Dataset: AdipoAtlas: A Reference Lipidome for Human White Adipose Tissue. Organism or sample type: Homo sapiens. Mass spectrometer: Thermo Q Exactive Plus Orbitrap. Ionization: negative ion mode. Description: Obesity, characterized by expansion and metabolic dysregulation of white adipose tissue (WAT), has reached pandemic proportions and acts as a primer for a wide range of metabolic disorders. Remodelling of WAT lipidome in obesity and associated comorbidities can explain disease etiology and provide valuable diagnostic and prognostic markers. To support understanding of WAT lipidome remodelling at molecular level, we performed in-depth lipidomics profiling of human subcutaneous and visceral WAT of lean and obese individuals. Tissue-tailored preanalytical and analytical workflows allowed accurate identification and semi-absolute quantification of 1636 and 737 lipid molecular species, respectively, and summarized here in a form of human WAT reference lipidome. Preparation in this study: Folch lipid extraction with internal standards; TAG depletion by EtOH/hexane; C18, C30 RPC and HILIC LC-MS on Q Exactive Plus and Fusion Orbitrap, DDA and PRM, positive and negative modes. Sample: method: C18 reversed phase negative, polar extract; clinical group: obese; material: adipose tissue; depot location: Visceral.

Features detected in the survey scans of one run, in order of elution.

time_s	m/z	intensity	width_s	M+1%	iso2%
1566	102.957	5.3e5	249	-	-
1566	333.938	1.4e5	159	-	-
1568	114.990	7.9e4	363	-	-
1568	181.976	4.2e4	3	-	-
1573	186.981	5.7e4	292	-	-
1574	134.865	9.7e5	5	-	-
1577	850.818	5.3e4	112	-	-
1579	160.976	2.0e5	19	-	-
1579	181.976	4.6e4	11	-	-
1579	216.937	6.6e4	27	-	-
1581	580.865	1.1e5	156	-	-
1582	134.865	1.0e6	12	-	-
1582	432.865	7.5e4	156	-	-
1582	364.877	7.1e4	156	-	-
1582	197.963	9.4e4	164	-	-
1584	420.899	5.1e4	158	-	-
1584	590.902	4.7e4	105	-	-
1584	638.824	4.1e4	66	-	-
1584	376.903	1.5e5	160	-	-
1584	428.961	4.4e4	160	-	-
1584	181.976	4.1e4	8	-	-
1587	134.865	9.8e5	5	-	-
1590	216.937	5.7e4	3	-	-
1591	181.976	3.9e4	4	-	-
1593	134.865	9.8e5	7	-	-
1600	160.976	2.0e5	15	-	-
1600	134.865	1.0e6	2	-	-
1603	134.865	1.0e6	6	-	-
1607	181.976	3.8e4	9	-	-
1608	296.890	1.1e5	159	-	-
1609	298.887	7.4e4	158	-	-
1610	436.877	1.3e5	116	-	-
1611	160.976	2.2e5	8	-	-
1613	134.865	1.0e6	5	-	-
1614	104.954	2.1e5	353	-	-
1616	134.865	1.1e6	10	-	-
1616	160.976	2.0e5	3	-	-
1618	157.012	1.6e5	427	-	-
1618	385.939	1.4e5	165	-	-
1618	537.900	8.0e4	157	-	-
1618	442.894	4.4e5	159	-	-
1618	308.916	2.2e5	162	-	-
1618	401.925	9.8e4	159	-	-
1618	333.898	7.5e4	152	-	-
1618	370.886	5.8e4	112	-	-
1618	123.009	4.4e4	38	-	-
1619	160.976	2.3e5	3	-	-
1619	146.966	9.0e4	158	-	-
1619	469.913	8.8e4	159	-	-
1619	488.887	4.4e4	146	-	-
1624	159.975	5.7e4	161	-	-
1624	172.958	4.6e4	9	-	-
1625	160.976	2.2e5	11	-	-
1628	134.865	1.1e6	13	-	-
1637	160.976	2.0e5	6	-	-
1640	504.864	1.4e5	126	-	-
1640	134.865	1.0e6	8	-	-
1641	155.874	9.7e4	164	-	-
1643	134.865	1.1e6	4	-	-
1643	160.976	2.0e5	2	-	-
1643	451.292	9.9e4	16	-	-
1643	526.855	6.2e4	121	-	-
1643	574.848	4.5e4	9	-	-
1643	157.872	4.0e4	156	-	-
1645	521.913	1.4e5	159	-	-
1645	572.851	1.3e5	112	-	-
1645	640.839	1.1e5	46	-	-
1645	506.861	5.2e4	86	-	-
1645	443.897	4.4e4	7	-	-
1646	589.901	1.1e5	156	-	-
1646	265.875	4.4e4	73	-	-
1647	708.826	6.6e4	63	-	-
1647	404.882	6.2e4	11	-	-
1648	180.973	1.1e6	356	4	-
1648	588.897	1.1e6	156	-	-
1648	656.885	5.3e5	156	-	-
1648	129.976	3.4e5	165	-	-
1648	724.872	2.7e5	156	-	-
1648	368.889	1.6e5	123	-	-
1648	792.860	1.5e5	8	15	-
1648	714.844	1.3e5	156	-	-
1648	264.934	5.6e4	165	-	-
1648	662.842	5.6e4	9	-	-
1648	928.834	4.5e4	8	-	-
1648	556.874	4.3e4	6	-	-
1648	990.804	4.1e4	5	-	-
1648	205.014	3.8e4	13	-	-
1648	514.893	8.9e5	48	9	4
1648	582.881	7.2e5	10	9	4
1648	650.868	3.8e5	10	16	-
1648	718.855	2.5e5	8	13	-
1648	536.884	2.3e5	12	10	-
1648	566.903	2.2e5	6	19	13
1648	468.896	2.2e5	121	8	-
1648	604.872	2.0e5	6	11	-
1648	786.843	1.7e5	8	-	-
1648	249.964	1.5e5	350	-	-
1648	634.890	1.5e5	9	25	-
1648	400.909	1.3e5	164	-	-
1648	458.879	1.2e5	10	-	-
1648	854.830	9.8e4	5	28	-
1648	860.847	8.8e4	5	-	-
1648	263.877	8.4e4	66	-	-
1648	702.878	8.0e4	6	21	-
1648	922.817	7.8e4	5	20	-
1648	740.846	7.0e4	6	-	-
1648	250.965	6.2e4	305	-	-
1648	401.885	5.8e4	117	-	-
1648	662.830	5.5e4	4	-	-
1648	396.891	5.2e4	11	-	-
1648	386.939	5.1e4	161	-	-
1648	770.865	4.7e4	5	-	-
1648	808.834	4.7e4	4	-	-
1648	776.813	4.6e4	17	-	-
1648	438.874	4.3e4	72	-	-
1648	469.873	3.8e4	19	-	-
1649	332.922	1.2e5	166	-	-
1649	672.859	9.8e4	8	-	-
1649	792.800	4.1e4	4	-	-
1649	101.934	3.7e4	34	-	-
1649	498.916	2.6e5	9	17	13
1649	390.892	1.4e5	9	-	-
1649	352.912	1.2e5	151	-	-
1649	526.866	1.0e5	9	-	-
1649	666.842	8.5e4	5	-	-
1649	402.885	8.4e4	63	-	-
1649	318.952	7.7e4	308	-	-
1649	594.854	7.1e4	8	-	-
1649	128.959	6.8e4	6	-	-
1649	802.817	5.5e4	4	-	-
1649	395.908	4.3e4	26	-	-
1649	730.830	4.0e4	4	-	-
1649	335.896	4.0e4	51	-	-
1649	916.800	3.9e4	4	-	-
1650	430.928	3.2e5	99	15	16
1650	227.967	2.2e5	6	17	-
1650	734.829	6.4e4	5	-	-
1650	724.812	5.6e4	3	-	-
1650	928.774	4.5e4	3	-	-
1650	860.787	4.3e4	4	-	-
1650	294.953	1.0e6	6	10	14
1650	446.906	9.8e5	47	8	3
1650	159.979	4.0e5	7	15	-
1650	114.989	2.9e5	6	17	14
1650	130.983	2.6e5	7	11	16
1650	254.917	2.1e5	25	-	-
1650	322.904	1.9e5	13	-	-
1650	598.855	1.3e5	5	-	-
1650	216.937	9.7e4	6	-	-
1650	656.825	8.0e4	4	-	-
1650	284.924	6.3e4	23	-	-
1650	354.909	5.6e4	117	-	-
1650	854.770	5.0e4	3	-	-
1650	476.921	4.3e4	4	-	-
1650	218.934	4.1e4	8	-	-
1651	136.862	4.0e5	9	-	-
1651	138.860	3.4e5	6	-	-
1651	186.929	2.0e5	6	-	-
1651	712.838	1.7e5	4	-	-
1651	530.867	1.3e5	5	-	-
1651	628.874	1.3e5	4	-	-
1651	520.849	1.2e5	3	-	-
1651	462.880	1.2e5	5	-	-
1651	588.837	1.1e5	4	-	-
1651	394.892	9.9e4	5	-	-
1651	780.825	8.3e4	4	26	-
1651	164.947	8.1e4	11	-	-
1651	148.950	7.8e4	16	-	-
1651	408.934	7.5e4	4	-	-
1651	696.861	5.0e4	5	-	-
1651	848.812	5.0e4	6	-	-
1651	363.774	4.9e4	5	-	-
1651	436.884	4.4e4	2	-	-
1651	300.910	4.0e4	3	-	-
1651	644.851	2.9e5	4	12	-
1651	492.899	2.4e5	4	20	15
1651	384.875	1.9e5	4	-	-
1651	560.886	1.8e5	4	16	20
1651	452.862	1.4e5	4	-	-
1651	650.808	1.2e5	3	-	-
1651	300.902	1.1e5	100	-	-
1651	660.825	7.0e4	3	-	-
1651	566.833	6.2e4	4	-	-
1651	718.795	5.8e4	3	-	-
1651	916.740	5.2e4	2	-	-
1651	634.822	4.7e4	8	-	-
1651	175.969	4.5e4	7	-	-
1651	326.905	4.4e4	7	-	-
1651	728.812	4.2e4	4	-	-
1651	302.899	3.9e4	4	-	-
1652	508.876	9.2e5	4	8	-
1652	576.864	6.3e5	4	10	-
1652	424.911	4.0e5	4	13	16
1652	356.924	3.9e5	5	12	15
1652	142.896	2.6e5	3	-	-
1652	316.887	2.2e5	4	-	-
1652	582.820	1.6e5	3	-	-
1652	174.952	1.5e5	4	-	-
1652	164.842	1.4e5	3	-	-
1652	622.857	1.3e5	4	-	-
